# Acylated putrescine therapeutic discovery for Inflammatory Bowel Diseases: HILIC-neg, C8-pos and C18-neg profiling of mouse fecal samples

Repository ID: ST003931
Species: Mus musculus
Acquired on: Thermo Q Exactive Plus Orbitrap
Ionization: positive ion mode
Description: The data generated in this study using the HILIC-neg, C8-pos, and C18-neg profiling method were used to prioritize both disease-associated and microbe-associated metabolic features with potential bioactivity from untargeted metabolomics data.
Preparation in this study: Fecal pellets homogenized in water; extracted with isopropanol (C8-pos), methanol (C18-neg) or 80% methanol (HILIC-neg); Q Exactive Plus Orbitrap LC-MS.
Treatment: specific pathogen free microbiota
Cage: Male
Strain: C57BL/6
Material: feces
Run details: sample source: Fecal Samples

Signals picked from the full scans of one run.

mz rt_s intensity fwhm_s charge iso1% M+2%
409.383 452 2.3e6 4 1 36 13
624.473 453 1.7e6 9 - - -
569.435 453 2.5e6 4 1 37 10
599.447 453 2.1e6 5 1 51 13
568.428 453 2.0e6 6 - - -
702.187 454 1.6e6 8 3 67 -
687.177 455 1.6e6 9 3 102 -
236.072 458 9.9e6 81 - - -
672.501 458 1.9e6 9 3 102 -
657.826 459 1.7e6 9 - - -
658.160 460 2.1e6 9 - - -
756.559 460 4.6e6 3 1 41 12
734.577 461 3.9e6 5 1 50 11
409.344 461 2.6e6 4 1 30 -
643.819 461 1.9e6 9 - - -
387.362 461 1.8e6 4 1 28 -
643.150 461 2.8e6 9 1 31 -
568.566 462 5.2e6 5 1 36 9
368.388 462 1.6e6 4 1 16 -
643.485 462 3.2e6 9 1 10 -
416.364 463 4.1e6 4 1 35 6
444.420 463 4.3e6 6 - - -
413.378 463 1.4e8 4 1 31 5
435.360 463 1.6e7 5 1 31 6
825.748 464 5.0e6 3 1 69 21
847.730 464 1.9e6 3 1 61 22
706.524 464 1.8e6 8 3 107 -
691.848 464 1.7e6 9 3 120 -
812.565 465 1.8e6 4 1 43 -
677.173 468 2.0e6 8 3 112 -
662.499 469 3.1e6 9 3 110 -
465.392 470 4.0e6 4 1 31 5
460.436 470 2.5e6 4 1 31 6
718.583 470 3.1e6 4 1 44 12
443.410 470 1.9e6 4 - - -
740.567 471 2.5e6 4 1 44 13
663.167 471 2.1e6 10 - - -
740.881 471 1.8e6 9 - - -
594.507 472 4.8e6 3 1 38 8
572.525 473 8.0e6 5 1 37 -
716.523 473 1.6e6 5 1 50 12
725.871 473 1.6e6 9 3 130 -
650.476 474 2.7e6 4 1 39 10
721.586 474 1.6e6 3 1 40 9
444.405 474 9.7e6 3 1 29 4
397.383 475 4.0e6 3 1 32 4
716.567 475 3.6e6 3 1 46 -
445.368 475 3.0e6 5 1 32 5
580.530 475 2.2e6 3 1 43 8
430.380 475 2.4e7 4 1 44 11
429.373 475 1.3e7 5 - - -
711.196 475 1.9e6 8 3 121 -
738.549 476 2.9e6 5 1 44 -
696.521 476 2.0e6 9 3 116 -
401.378 477 3.8e6 3 1 28 5
423.360 477 3.7e6 5 1 34 5
470.421 477 3.2e6 3 1 29 3
383.367 477 1.7e6 4 1 30 -
682.514 478 2.4e6 10 - - -
681.845 478 3.3e6 9 - - -
682.180 479 3.5e6 10 - - -
556.530 480 4.0e6 8 1 37 -
730.542 480 2.0e6 9 - - -
578.512 481 2.9e6 7 1 40 7
685.624 481 4.4e6 4 1 46 11
780.553 481 2.3e6 4 1 44 15
730.878 481 2.1e6 9 - - -
715.868 485 1.7e6 9 3 124 -
664.491 485 8.3e6 5 1 39 9
701.192 485 3.2e6 9 1 36 -
779.576 485 1.6e6 8 3 73 -
668.619 486 2.9e6 4 1 44 13
701.861 486 2.5e6 8 - - -
638.608 486 2.0e6 4 1 45 -
701.527 487 3.6e6 9 1 16 -
554.515 488 8.4e6 4 1 39 -
576.496 488 6.3e6 4 1 38 -
536.504 488 5.2e6 4 1 36 8
313.274 488 2.3e6 7 1 23 -
639.517 488 1.7e6 5 1 39 8
764.900 489 1.9e6 9 - - -
749.890 489 1.7e6 9 3 121 -
596.598 489 1.4e7 3 1 42 9
458.420 491 2.6e6 5 1 30 6
655.526 492 2.3e6 5 1 43 8
415.393 492 1.1e7 4 1 33 5
438.379 492 3.1e6 5 1 15 -
756.554 492 2.5e6 6 1 51 14
735.215 492 1.7e6 10 3 130 -
398.386 492 1.6e6 4 - - -
592.528 493 4.0e6 4 1 38 8
437.375 493 9.6e6 5 - - -
570.546 493 8.0e6 4 1 38 9
397.383 493 5.0e6 3 - - -
432.420 493 3.9e6 4 - - -
702.507 493 2.5e6 6 1 44 11
720.540 494 3.0e6 9 3 119 -
703.575 494 1.2e7 4 1 43 10
550.629 496 6.6e6 4 1 42 9
547.400 496 1.7e6 4 1 38 -
754.897 499 1.7e6 9 3 80 -
782.570 500 2.5e7 4 1 49 14
804.551 500 1.6e6 4 1 51 -
732.554 501 2.8e6 5 1 45 11
739.887 502 2.4e6 9 3 117 -
560.501 502 5.2e6 4 1 38 6
538.520 502 4.0e6 4 1 39 8
653.533 502 2.5e6 5 1 43 10
520.509 502 1.6e6 4 1 41 8
740.553 503 2.6e6 8 1 35 10
678.507 504 4.2e6 4 1 39 10
801.549 504 1.9e6 3 1 47 14
705.590 505 2.4e6 4 1 41 -
490.426 506 8.3e7 4 1 34 6
473.399 506 2.3e7 4 1 32 7
504.441 506 1.1e7 4 1 35 6
495.381 506 4.3e6 4 1 37 6
531.452 506 3.7e6 3 1 34 7
472.436 507 1.7e6 4 - - -
759.903 508 2.2e6 8 - - -
759.234 508 1.9e6 9 - - -
691.548 510 3.6e6 4 1 47 11
696.650 510 2.4e6 4 1 47 13
758.570 510 4.0e7 4 1 50 13
780.551 510 3.1e6 3 1 48 -
716.523 511 1.8e6 4 1 40 12
540.535 511 1.9e6 4 1 36 -
562.518 511 1.7e6 3 1 35 -
782.570 512 7.1e6 4 1 48 -
637.480 514 1.7e7 4 1 43 10
632.525 514 1.4e7 3 1 41 9
653.454 514 2.0e6 4 1 38 12
646.541 514 1.9e6 4 1 47 -
679.548 514 2.7e6 5 1 47 10
778.916 515 2.2e6 8 - - -
709.523 515 1.8e6 5 1 37 10
624.629 515 8.5e6 3 1 45 10
806.567 519 2.2e6 4 1 49 -
784.585 519 2.8e7 5 1 49 13
734.569 520 4.7e6 4 1 44 11
383.367 523 1.6e6 5 1 30 5
613.481 525 4.5e6 4 1 41 9
608.525 525 3.1e6 4 1 39 9
723.538 525 1.7e6 6 1 45 13
552.433 525 1.7e6 4 - - -
583.452 525 2.0e6 4 1 44 15
693.564 528 2.2e7 4 1 46 11
688.609 528 4.4e6 5 1 47 11
313.274 529 2.4e6 7 1 20 3
782.567 529 1.8e6 4 1 46 -
760.585 529 2.9e7 5 1 47 12
634.541 532 1.1e8 3 1 42 10
639.496 532 5.6e7 5 1 43 10
648.556 532 1.2e7 4 1 44 12
655.470 532 4.5e6 5 1 41 12
617.514 532 3.4e6 3 1 45 -
337.273 532 2.6e6 3 1 22 -
579.441 534 3.3e6 5 1 44 -
610.185 536 4.6e6 3 1 52 36
397.383 536 2.0e6 5 1 31 6
601.423 536 1.7e6 6 1 39 8
540.536 537 4.0e6 4 1 40 8
719.580 538 3.8e6 5 1 52 13
523.509 538 2.0e6 4 1 36 8
786.602 538 1.6e7 4 1 49 13
360.324 539 2.3e6 14 1 24 3
810.601 540 2.5e6 4 1 52 -
610.541 542 3.9e7 4 1 41 9
615.496 542 3.6e7 5 1 41 9
624.556 542 5.5e6 4 1 42 10
313.273 542 2.1e6 5 1 23 -
631.470 542 2.9e6 5 1 46 12
615.439 546 2.4e6 4 1 44 10
593.457 547 5.7e6 4 1 42 9
553.459 547 1.9e6 3 1 39 9
548.504 547 1.4e7 4 1 37 8
562.520 547 2.6e6 3 1 39 9
812.616 547 2.1e6 4 1 50 -
763.569 547 2.9e6 5 - - -
840.653 547 2.8e6 3 1 49 16
818.671 548 3.2e6 4 1 50 -
601.518 548 1.7e6 4 1 43 11
641.511 549 3.9e7 5 1 43 9
650.572 549 6.2e6 4 1 41 12
657.485 549 2.9e6 5 1 47 13
758.614 549 2.4e6 5 1 46 15
636.556 549 5.4e7 4 1 44 10
551.503 550 2.4e6 5 1 37 8
722.509 550 2.1e6 4 1 28 6
663.453 550 5.9e7 4 1 46 11
680.480 550 2.8e7 4 1 46 12
694.495 550 1.1e7 4 1 46 13
685.435 551 5.4e6 5 1 44 11
721.506 551 4.4e6 4 - - -
586.540 552 4.0e6 5 1 41 9
844.687 552 2.8e6 3 1 54 17
591.496 552 3.3e6 5 1 43 9
866.669 552 2.2e6 4 1 54 17
721.595 553 2.6e6 5 1 53 12
788.617 555 3.7e6 4 1 44 13
